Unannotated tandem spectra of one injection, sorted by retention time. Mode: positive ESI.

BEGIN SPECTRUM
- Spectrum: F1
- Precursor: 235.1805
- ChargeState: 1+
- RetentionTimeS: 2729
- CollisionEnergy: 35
#m/e	int
86.055	100
87.134	6
END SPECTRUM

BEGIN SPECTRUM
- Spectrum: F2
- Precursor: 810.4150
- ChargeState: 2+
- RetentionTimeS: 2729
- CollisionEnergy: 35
#m/e	int
666.241	16
666.919	5
680.219	61
681.000	18
722.819	15
723.476	7
728.585	4
736.842	100
737.539	32
788.591	21
793.707	5
802.283	55
803.046	6
1065.458	5
1066.460	10
1164.547	13
1165.505	23
1166.573	7
1222.510	10
END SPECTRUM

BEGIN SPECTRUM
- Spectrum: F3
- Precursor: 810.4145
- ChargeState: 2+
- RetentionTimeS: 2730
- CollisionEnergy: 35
#m/e	int
308.224	4
666.062	20
667.033	6
680.070	82
681.032	16
722.388	11
723.062	13
727.636	4
728.548	5
736.356	100
737.044	94
738.020	8
788.116	27
789.084	6
793.525	12
802.140	18
994.360	7
1065.441	12
1066.518	6
1164.531	30
1165.489	19
1166.475	7
1221.498	12
1222.585	9
END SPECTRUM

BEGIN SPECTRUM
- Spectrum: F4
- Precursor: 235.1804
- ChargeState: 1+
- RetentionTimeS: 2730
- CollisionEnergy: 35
#m/e	int
86.044	100
87.077	6
END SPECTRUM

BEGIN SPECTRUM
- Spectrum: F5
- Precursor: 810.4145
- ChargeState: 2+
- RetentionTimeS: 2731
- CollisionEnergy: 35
#m/e	int
666.171	24
666.920	6
679.930	46
680.566	49
722.726	18
736.387	71
737.077	100
788.329	29
794.187	5
801.922	60
802.549	32
994.439	7
1065.474	13
1066.452	8
1164.436	26
1165.541	25
1166.508	7
1221.514	10
1222.572	9
END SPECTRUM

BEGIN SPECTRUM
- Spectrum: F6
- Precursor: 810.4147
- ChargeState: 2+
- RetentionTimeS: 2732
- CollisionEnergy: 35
#m/e	int
308.239	5
456.205	4
666.061	19
667.041	4
680.092	86
681.069	21
722.838	26
727.724	6
736.399	100
737.063	89
738.017	8
787.864	15
788.591	15
793.186	12
794.124	6
801.726	19
994.417	5
995.462	4
1065.457	15
1066.475	7
1164.475	32
1165.506	19
1166.504	6
1221.453	13
1222.503	9
END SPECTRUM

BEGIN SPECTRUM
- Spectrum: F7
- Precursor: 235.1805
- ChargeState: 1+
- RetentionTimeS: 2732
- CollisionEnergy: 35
#m/e	int
86.076	100
87.134	5
END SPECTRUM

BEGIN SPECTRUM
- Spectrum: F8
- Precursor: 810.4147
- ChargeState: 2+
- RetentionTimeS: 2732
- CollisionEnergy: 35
#m/e	int
665.822	8
666.554	16
679.822	29
680.514	51
722.707	16
723.539	5
736.290	41
737.011	100
788.277	19
789.008	5
793.610	6
801.790	37
802.468	36
994.512	4
995.485	5
1065.448	8
1066.458	7
1164.484	18
1165.562	20
1166.495	6
1221.546	8
1222.554	8
END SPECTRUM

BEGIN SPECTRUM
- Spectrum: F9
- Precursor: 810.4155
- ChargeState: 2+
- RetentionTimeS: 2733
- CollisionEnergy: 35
#m/e	int
665.939	10
666.566	6
680.076	52
681.132	12
722.625	13
736.614	100
737.582	17
787.800	7
788.540	10
793.203	5
801.735	13
994.524	5
1065.489	7
1164.458	20
1165.493	13
1166.522	4
1221.440	8
1222.525	5
END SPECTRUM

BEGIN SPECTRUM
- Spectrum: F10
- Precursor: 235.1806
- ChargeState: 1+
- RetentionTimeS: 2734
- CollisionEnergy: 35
#m/e	int
86.039	100
87.139	5
END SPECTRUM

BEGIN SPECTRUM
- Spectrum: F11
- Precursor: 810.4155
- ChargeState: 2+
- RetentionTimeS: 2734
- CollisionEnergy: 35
#m/e	int
666.237	19
679.775	15
680.500	42
722.721	14
728.040	5
736.715	100
737.556	27
788.212	14
789.060	5
801.803	18
802.480	42
1065.601	6
1066.550	6
1164.469	13
1165.481	16
1166.491	6
1221.530	5
1222.503	8
END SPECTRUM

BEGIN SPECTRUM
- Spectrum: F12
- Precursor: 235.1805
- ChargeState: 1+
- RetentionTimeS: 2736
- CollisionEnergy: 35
#m/e	int
86.053	100
87.057	6
END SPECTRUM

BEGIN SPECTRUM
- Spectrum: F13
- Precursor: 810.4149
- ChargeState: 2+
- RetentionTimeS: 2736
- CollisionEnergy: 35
#m/e	int
666.166	14
666.874	5
680.208	47
681.019	17
722.817	11
728.251	5
736.780	100
737.645	27
788.424	18
793.660	6
801.839	15
802.483	42
1065.417	4
1066.458	9
1164.548	12
1165.531	22
1166.484	5
1222.477	7
END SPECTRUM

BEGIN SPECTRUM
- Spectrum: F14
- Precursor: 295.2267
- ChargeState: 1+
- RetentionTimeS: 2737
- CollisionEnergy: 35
#m/e	int
277.169	100
278.214	4
END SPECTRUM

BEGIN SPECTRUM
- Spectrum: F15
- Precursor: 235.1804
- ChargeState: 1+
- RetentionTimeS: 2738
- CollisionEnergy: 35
#m/e	int
86.034	100
87.070	6
END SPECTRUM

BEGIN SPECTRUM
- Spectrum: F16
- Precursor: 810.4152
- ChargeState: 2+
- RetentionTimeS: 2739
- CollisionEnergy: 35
#m/e	int
308.188	4
665.917	13
666.521	11
680.061	81
681.057	19
722.383	12
723.150	16
727.725	4
736.378	100
737.053	81
738.020	7
788.038	26
789.102	7
793.209	8
794.078	5
801.319	6
802.081	18
994.438	7
1065.461	14
1066.444	7
1164.445	26
1165.504	19
1166.547	5
1221.482	12
1222.541	9
END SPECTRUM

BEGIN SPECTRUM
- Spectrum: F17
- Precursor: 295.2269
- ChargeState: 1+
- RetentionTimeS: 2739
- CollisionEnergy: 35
#m/e	int
277.188	100
END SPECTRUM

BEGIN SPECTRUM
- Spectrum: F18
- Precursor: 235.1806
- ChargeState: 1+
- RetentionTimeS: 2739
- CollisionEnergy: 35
#m/e	int
86.051	100
87.109	6
END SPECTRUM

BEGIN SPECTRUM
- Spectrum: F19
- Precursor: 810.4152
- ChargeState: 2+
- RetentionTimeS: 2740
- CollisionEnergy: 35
#m/e	int
666.113	13
679.837	25
680.568	34
722.533	7
723.158	9
736.764	100
788.195	14
793.613	6
801.852	36
802.507	24
1065.438	7
1066.516	5
1164.451	16
1165.475	12
1166.509	5
1221.529	7
1222.539	5
END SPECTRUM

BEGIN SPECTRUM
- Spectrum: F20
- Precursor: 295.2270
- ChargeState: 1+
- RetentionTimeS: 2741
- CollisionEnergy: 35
#m/e	int
277.204	100
END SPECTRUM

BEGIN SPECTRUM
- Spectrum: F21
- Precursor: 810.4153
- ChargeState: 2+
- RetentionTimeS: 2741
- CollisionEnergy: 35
#m/e	int
666.057	12
679.793	33
680.601	30
722.663	12
727.891	4
736.561	100
737.521	19
788.104	13
793.207	5
794.002	4
801.905	12
994.437	5
1065.437	8
1066.479	5
1164.435	21
1165.470	11
1166.534	5
1221.493	8
END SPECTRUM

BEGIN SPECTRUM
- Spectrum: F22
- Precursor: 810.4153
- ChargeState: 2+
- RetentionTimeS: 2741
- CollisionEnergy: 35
#m/e	int
666.177	15
680.143	53
681.071	9
722.702	15
736.652	100
737.508	18
788.209	13
788.961	4
793.220	5
801.903	41
802.574	21
994.507	4
1065.428	6
1066.547	6
1164.502	20
1165.532	15
1166.524	5
1221.483	8
1222.584	7
END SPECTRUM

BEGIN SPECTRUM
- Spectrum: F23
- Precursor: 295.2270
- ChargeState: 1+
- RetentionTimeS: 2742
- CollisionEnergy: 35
#m/e	int
277.214	100
END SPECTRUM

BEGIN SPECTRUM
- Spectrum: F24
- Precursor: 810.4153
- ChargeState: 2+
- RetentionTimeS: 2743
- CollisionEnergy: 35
#m/e	int
666.107	25
667.246	4
679.887	49
680.585	45
681.519	6
722.360	11
723.109	19
727.935	8
736.358	100
737.167	93
788.151	31
789.135	5
793.147	9
793.913	4
801.913	22
994.442	9
1065.487	14
1066.513	7
1164.478	33
1165.526	23
1166.529	8
1221.564	11
1222.579	9
END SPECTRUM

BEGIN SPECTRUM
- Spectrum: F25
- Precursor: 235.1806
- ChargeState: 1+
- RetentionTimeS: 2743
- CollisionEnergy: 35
#m/e	int
86.059	100
87.084	6
END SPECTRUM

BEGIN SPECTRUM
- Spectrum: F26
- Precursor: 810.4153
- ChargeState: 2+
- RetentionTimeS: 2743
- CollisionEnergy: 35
#m/e	int
666.129	14
680.100	47
681.015	10
722.759	12
736.864	100
788.219	13
789.044	5
793.707	5
802.145	48
803.039	4
1065.545	6
1066.427	5
1164.533	15
1165.505	15
1221.548	7
1222.578	6
END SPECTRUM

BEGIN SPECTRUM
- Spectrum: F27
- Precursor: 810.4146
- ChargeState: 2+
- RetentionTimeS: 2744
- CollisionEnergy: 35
#m/e	int
666.073	14
680.040	48
681.050	10
722.424	8
723.138	8
736.595	100
737.572	15
788.075	14
789.070	5
793.194	7
801.759	11
1065.464	8
1066.469	4
1164.492	20
1165.536	10
1221.573	8
1222.549	5
END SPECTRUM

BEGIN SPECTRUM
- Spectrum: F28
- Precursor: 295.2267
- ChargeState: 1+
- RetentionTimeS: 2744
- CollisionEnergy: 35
#m/e	int
277.103	100
278.140	5
END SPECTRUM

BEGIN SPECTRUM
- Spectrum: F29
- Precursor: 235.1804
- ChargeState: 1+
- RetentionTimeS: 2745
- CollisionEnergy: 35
#m/e	int
86.040	100
87.079	6
END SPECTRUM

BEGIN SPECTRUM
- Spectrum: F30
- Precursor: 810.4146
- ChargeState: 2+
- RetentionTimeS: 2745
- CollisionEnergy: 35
#m/e	int
308.260	4
456.253	4
666.193	20
680.182	74
681.017	11
722.366	5
723.069	16
728.260	5
736.354	47
737.017	100
787.894	5
788.517	21
793.674	7
801.837	42
802.518	31
994.402	6
995.419	5
1065.462	11
1066.466	8
1164.464	22
1165.522	20
1166.558	6
1221.557	9
1222.589	7
END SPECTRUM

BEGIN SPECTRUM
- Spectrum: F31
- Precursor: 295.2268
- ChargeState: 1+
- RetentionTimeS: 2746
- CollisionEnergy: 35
#m/e	int
277.150	100
END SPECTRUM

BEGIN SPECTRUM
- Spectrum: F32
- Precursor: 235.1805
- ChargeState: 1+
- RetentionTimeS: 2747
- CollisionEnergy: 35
#m/e	int
86.071	100
87.091	6
END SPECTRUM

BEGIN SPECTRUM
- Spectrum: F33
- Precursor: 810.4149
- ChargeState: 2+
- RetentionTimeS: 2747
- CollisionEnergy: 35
#m/e	int
666.165	15
679.766	25
680.534	52
722.665	14
728.038	5
736.660	100
737.519	23
787.882	6
788.540	17
793.477	8
802.070	65
802.983	6
994.471	4
1065.518	8
1066.562	7
1164.488	20
1165.540	17
1166.520	5
1221.560	7
1222.625	11
END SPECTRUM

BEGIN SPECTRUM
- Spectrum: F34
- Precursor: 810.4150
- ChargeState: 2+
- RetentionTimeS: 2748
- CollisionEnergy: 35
#m/e	int
308.274	5
666.047	24
671.471	4
680.073	79
681.097	20
722.341	10
723.160	13
727.593	6
736.347	100
737.075	97
737.925	8
787.751	14
788.461	17
793.211	10
794.158	6
801.797	40
802.519	10
994.382	5
995.452	4
1065.478	12
1066.394	6
1164.516	31
1165.507	22
1166.523	7
1221.477	10
1222.531	9
END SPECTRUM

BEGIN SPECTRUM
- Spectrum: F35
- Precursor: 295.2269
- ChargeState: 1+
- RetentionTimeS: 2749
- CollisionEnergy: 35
#m/e	int
277.184	100
END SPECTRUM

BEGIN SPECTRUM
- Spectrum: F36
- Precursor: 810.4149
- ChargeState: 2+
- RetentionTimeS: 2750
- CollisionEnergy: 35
#m/e	int
308.197	4
456.265	5
666.101	23
667.022	4
680.055	85
681.092	15
722.596	19
723.557	6
727.702	6
736.396	100
737.084	87
738.009	9
788.148	23
792.715	5
793.567	9
801.821	22
802.710	4
994.357	5
995.427	4
1065.450	12
1066.508	6
1164.509	32
1165.539	17
1221.471	14
1222.522	7
END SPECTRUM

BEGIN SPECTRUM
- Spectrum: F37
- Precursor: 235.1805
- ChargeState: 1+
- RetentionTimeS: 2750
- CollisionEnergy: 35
#m/e	int
86.070	100
87.111	5
END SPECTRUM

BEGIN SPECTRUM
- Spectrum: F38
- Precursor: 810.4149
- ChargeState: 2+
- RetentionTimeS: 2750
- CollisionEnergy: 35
#m/e	int
456.170	4
666.110	19
680.091	83
681.135	15
722.620	17
723.570	5
727.698	5
736.341	88
737.152	100
787.858	15
788.637	17
793.446	6
794.105	4
801.411	9
802.028	43
994.340	6
1065.387	12
1066.389	7
1164.429	31
1165.535	18
1166.494	7
1221.487	12
1222.491	10
END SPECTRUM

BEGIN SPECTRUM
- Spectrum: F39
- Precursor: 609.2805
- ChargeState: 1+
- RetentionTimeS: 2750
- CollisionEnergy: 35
#m/e	int
195.059	18
196.156	8
236.159	9
365.239	10
366.328	13
368.231	9
369.275	9
397.261	80
398.242	100
435.461	4
436.253	9
437.142	13
448.232	90
449.245	98
577.229	8
578.288	38
592.273	4
593.295	4
END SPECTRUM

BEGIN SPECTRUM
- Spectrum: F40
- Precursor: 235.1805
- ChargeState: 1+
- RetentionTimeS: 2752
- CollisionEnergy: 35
#m/e	int
86.079	100
87.062	5
END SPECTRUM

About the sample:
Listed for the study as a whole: Jatropha curcas, blank sample
MS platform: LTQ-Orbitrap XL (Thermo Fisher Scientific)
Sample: dev stage: stage 2; tissue: fruit; isolate: KDRI2022_SE15_JC0002; organism: Jatropha curcas
Dataset: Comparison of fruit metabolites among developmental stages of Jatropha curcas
